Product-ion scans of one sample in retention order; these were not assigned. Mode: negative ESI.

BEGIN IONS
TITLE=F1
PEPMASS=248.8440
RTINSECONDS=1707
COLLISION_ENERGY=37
98.9493 100
126.9053 9
248.8440 18
END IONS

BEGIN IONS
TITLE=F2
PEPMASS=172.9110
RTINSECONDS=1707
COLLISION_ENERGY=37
59.0590 59
62.8259 58
66.0046 59
75.0091 100
79.7449 58
82.2748 53
105.6175 61
127.2729 54
165.6248 67
END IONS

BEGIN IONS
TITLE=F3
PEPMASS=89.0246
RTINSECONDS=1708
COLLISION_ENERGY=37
68.8121 23
72.1078 52
80.9787 21
86.8312 22
89.0247 100
END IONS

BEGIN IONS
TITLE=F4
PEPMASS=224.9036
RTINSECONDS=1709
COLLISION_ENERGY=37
126.9054 100
END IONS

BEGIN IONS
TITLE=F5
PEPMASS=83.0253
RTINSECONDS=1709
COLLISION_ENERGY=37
51.9543 8
59.6496 8
72.6462 14
83.0255 100
END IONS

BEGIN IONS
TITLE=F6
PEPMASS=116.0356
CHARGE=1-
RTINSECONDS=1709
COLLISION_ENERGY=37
51.0245 54
51.3346 60
51.4900 58
52.3245 64
78.2566 65
89.0151 100
END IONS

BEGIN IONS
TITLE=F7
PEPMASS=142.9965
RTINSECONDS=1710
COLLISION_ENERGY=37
75.0089 100
101.9024 17
124.8167 16
140.9945 16
END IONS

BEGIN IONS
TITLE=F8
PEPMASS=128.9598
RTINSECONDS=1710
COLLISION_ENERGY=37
70.7340 96
94.1160 83
101.8924 83
102.5938 100
104.1737 90
117.4938 95
118.4244 95
END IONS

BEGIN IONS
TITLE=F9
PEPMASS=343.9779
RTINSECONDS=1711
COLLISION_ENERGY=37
72.4270 11
78.7438 9
98.9492 100
173.3715 10
219.8759 11
END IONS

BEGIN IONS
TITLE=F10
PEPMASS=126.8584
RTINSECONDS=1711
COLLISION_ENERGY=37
126.9054 100
127.0483 1
END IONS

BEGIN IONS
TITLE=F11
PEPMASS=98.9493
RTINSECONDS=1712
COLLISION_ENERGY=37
82.9544 5
98.9494 100
END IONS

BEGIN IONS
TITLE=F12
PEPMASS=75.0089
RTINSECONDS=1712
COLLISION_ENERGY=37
71.3920 2
72.9933 7
75.0089 100
END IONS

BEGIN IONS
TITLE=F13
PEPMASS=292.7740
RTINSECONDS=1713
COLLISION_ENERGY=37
126.9055 100
292.7729 25
END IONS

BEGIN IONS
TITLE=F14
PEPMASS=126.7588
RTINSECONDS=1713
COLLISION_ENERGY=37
126.9053 100
END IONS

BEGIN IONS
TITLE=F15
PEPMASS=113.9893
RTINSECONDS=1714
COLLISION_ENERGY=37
51.9628 88
61.3617 99
90.8674 100
END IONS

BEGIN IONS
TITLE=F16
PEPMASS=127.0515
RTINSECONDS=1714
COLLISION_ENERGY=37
126.9054 100
END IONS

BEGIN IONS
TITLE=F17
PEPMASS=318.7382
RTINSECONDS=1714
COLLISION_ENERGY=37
72.0920 2
72.0952 3
122.0760 1
126.9053 22
135.0636 2
238.1593 2
318.7389 100
END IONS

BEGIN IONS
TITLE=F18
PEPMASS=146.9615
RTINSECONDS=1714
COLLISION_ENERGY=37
57.2377 100
108.8784 87
END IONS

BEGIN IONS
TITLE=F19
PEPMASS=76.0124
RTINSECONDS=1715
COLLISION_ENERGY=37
71.6305 59
76.0124 100
END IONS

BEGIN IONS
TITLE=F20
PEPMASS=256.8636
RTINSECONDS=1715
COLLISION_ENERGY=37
71.2965 15
126.9055 100
END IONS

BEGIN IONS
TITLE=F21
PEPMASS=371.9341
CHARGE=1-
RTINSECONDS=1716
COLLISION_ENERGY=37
126.9054 100
END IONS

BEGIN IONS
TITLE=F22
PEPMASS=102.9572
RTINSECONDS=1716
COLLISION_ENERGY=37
59.0139 100
72.4250 15
85.7699 9
94.6547 12
END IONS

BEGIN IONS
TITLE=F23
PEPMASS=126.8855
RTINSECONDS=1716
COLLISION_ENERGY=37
126.9054 100
127.0511 1
END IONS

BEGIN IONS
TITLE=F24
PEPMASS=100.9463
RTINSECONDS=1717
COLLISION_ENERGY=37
71.2078 1
84.9513 5
100.9462 100
END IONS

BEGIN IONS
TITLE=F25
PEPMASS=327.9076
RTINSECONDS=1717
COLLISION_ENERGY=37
126.9053 100
END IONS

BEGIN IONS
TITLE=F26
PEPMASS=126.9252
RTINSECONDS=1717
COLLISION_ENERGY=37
126.9054 100
END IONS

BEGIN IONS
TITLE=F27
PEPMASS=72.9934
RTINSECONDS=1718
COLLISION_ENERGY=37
51.7651 15
62.3512 17
71.0825 100
END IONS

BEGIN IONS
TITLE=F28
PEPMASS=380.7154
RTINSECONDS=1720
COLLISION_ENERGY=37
126.9053 100
380.7159 12
END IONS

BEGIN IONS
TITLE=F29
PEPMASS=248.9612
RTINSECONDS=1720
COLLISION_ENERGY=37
98.9492 100
112.9859 4
126.9052 11
END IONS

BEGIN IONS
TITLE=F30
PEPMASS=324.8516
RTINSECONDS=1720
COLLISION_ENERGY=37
126.9054 100
174.9561 7
224.2805 5
255.8504 6
256.8631 21
END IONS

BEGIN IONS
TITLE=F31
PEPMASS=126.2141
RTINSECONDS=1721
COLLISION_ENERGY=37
56.8857 56
58.9137 67
61.9263 56
72.4078 71
126.2149 100
END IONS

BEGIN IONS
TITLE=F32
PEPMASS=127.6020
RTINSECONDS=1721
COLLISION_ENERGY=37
66.7855 90
70.2063 100
106.6076 85
110.1218 82
END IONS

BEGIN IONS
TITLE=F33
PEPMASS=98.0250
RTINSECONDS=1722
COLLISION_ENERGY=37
69.9726 86
71.5330 100
83.3865 85
END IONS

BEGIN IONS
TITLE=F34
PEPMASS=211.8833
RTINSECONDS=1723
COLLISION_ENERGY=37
126.9054 100
211.8832 7
END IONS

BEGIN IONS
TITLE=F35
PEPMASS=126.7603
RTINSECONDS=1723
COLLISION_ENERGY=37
126.9053 100
END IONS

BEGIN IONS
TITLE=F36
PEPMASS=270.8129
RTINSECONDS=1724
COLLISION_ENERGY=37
71.9999 4
126.9053 100
END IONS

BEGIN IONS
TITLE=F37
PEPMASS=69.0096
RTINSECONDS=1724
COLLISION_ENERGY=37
69.0097 100
END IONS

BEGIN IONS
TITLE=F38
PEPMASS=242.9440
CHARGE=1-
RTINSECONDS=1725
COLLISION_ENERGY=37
71.0198 20
118.9665 22
146.9614 56
174.9566 100
END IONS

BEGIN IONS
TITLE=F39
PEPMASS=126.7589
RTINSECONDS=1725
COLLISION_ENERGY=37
126.9054 100
127.0517 1
END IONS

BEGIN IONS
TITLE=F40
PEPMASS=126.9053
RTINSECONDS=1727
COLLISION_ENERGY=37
126.9053 100
END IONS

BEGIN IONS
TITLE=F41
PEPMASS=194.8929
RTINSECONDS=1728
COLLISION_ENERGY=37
126.9053 100
194.8931 5
END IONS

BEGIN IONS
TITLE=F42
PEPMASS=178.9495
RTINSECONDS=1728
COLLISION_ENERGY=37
59.1355 9
66.0388 10
122.9596 20
125.7770 9
150.9547 100
151.5760 14
END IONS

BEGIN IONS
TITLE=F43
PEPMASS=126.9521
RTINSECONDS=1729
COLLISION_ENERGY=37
126.9054 100
END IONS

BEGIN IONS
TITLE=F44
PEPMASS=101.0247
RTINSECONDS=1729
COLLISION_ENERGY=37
84.9513 100
END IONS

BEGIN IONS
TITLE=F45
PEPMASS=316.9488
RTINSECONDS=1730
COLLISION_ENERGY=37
112.9860 14
126.9054 100
END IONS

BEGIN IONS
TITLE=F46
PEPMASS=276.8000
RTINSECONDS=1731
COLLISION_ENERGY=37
126.9053 100
276.8000 54
END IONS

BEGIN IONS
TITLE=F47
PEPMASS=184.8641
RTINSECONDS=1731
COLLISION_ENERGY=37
53.8669 7
64.8377 5
67.4951 6
74.8405 6
86.3973 6
88.4205 7
126.9051 100
184.8645 31
END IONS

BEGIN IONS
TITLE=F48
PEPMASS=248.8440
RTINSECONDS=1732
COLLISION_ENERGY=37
98.9493 100
112.9859 4
126.9054 12
248.8443 20
END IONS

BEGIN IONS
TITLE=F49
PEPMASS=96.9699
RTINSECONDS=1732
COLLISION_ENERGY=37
71.0191 38
78.9593 100
96.9697 11
END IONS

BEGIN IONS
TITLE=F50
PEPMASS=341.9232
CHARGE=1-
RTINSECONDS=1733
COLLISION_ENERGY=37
126.9054 100
END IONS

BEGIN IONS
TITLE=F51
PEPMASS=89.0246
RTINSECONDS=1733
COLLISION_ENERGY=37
59.1018 14
61.6808 12
70.9493 100
76.7908 11
89.0249 18
END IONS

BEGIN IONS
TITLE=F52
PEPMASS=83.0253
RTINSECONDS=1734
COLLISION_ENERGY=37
72.5696 12
76.7883 6
77.7539 6
79.1998 6
83.0253 100
END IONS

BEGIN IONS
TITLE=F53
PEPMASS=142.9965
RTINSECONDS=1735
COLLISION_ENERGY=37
67.0414 8
73.5953 13
73.6574 9
75.0089 100
103.2282 10
END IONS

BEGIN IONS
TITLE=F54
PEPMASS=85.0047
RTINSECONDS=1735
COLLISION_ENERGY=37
53.4499 16
56.8329 14
69.6190 17
85.0046 100
END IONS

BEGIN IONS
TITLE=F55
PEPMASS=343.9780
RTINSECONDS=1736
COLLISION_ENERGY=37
54.6081 15
65.2168 16
72.3875 30
72.7157 16
81.9216 16
91.3805 16
98.9494 100
106.5254 16
121.4448 17
156.4111 16
297.7984 16
END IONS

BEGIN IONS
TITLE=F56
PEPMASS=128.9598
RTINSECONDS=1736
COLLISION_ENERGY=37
57.3669 50
72.1059 62
72.1096 100
END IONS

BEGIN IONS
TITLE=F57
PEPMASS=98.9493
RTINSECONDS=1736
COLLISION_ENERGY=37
82.9544 5
98.9493 100
END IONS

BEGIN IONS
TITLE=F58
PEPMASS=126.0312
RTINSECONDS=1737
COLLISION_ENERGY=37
55.8747 81
66.9696 88
82.5345 82
96.6377 100
97.9432 83
100.3046 95
END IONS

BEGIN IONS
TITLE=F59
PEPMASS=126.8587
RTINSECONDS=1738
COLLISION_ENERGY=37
126.9053 100
END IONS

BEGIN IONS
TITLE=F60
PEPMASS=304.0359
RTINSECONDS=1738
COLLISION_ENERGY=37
87.8940 84
132.0496 81
168.9547 96
232.0536 100
END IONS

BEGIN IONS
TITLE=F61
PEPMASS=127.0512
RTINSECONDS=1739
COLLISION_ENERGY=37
126.9054 100
END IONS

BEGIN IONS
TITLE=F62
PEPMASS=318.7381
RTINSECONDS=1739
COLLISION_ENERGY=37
100.9357 1
126.9055 15
137.9849 1
318.7385 100
END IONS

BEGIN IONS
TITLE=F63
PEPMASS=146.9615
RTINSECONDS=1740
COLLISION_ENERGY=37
50.0424 26
50.1507 20
59.7625 22
60.0298 20
71.6315 100
86.2958 23
100.8438 25
118.9667 22
END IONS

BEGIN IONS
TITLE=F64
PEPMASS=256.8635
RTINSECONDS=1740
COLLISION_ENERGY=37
126.9054 100
END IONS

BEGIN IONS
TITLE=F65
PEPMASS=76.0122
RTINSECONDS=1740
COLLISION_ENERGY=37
51.4932 13
63.7131 13
68.4497 14
73.6167 14
76.0125 100
END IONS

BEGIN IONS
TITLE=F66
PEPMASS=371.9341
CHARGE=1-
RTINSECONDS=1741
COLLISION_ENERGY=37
126.9053 100
END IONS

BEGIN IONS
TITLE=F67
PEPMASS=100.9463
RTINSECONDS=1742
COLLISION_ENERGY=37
71.2094 1
84.9515 4
100.9464 100
END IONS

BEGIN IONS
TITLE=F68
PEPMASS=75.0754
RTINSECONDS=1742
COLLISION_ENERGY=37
72.9933 100
END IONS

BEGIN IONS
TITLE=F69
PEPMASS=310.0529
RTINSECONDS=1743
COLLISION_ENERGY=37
102.0564 88
149.0474 53
170.0441 86
174.0778 100
END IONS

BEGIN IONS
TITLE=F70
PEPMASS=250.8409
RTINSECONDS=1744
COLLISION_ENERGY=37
100.9463 100
126.9055 14
250.8407 16
END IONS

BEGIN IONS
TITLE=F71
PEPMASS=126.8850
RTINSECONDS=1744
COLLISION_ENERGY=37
71.0822 100
END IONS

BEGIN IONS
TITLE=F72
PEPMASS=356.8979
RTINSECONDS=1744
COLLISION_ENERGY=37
53.6044 8
68.2049 8
68.2788 9
91.6066 10
122.3863 8
123.7199 10
126.9051 100
274.4344 9
334.9646 9
END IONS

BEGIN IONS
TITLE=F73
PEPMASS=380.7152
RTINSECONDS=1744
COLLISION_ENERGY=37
126.9053 100
380.7155 10
END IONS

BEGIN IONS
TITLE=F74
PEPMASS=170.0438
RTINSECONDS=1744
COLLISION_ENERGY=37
57.6453 6
59.5270 6
68.2921 6
70.8058 55
73.1439 7
81.0472 6
97.3892 7
102.0564 100
116.9571 7
150.6516 6
157.5826 7
165.5106 7
END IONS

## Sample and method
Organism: Mus musculus
Acquired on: Thermo Q Exactive Plus Orbitrap
Study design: Primary hepatocytes from GLS2 knockout and wild-type mice were compared after a glutamine-free period and 60 min of glutamine resupply. The aim was to find metabolite features altered by GLS2 loss and to test a retention time prediction model for identifying them.
Preparation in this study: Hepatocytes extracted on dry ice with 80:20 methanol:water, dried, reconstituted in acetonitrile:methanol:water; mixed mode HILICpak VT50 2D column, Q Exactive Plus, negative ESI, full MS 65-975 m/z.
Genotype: wild type
Treatment: 5 mM glutamine resupply after glutamine-free medium
Material: primary hepatocytes
Time: 60 min after glutamine
Data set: GLS2KO vs WT mouse hepatocytes
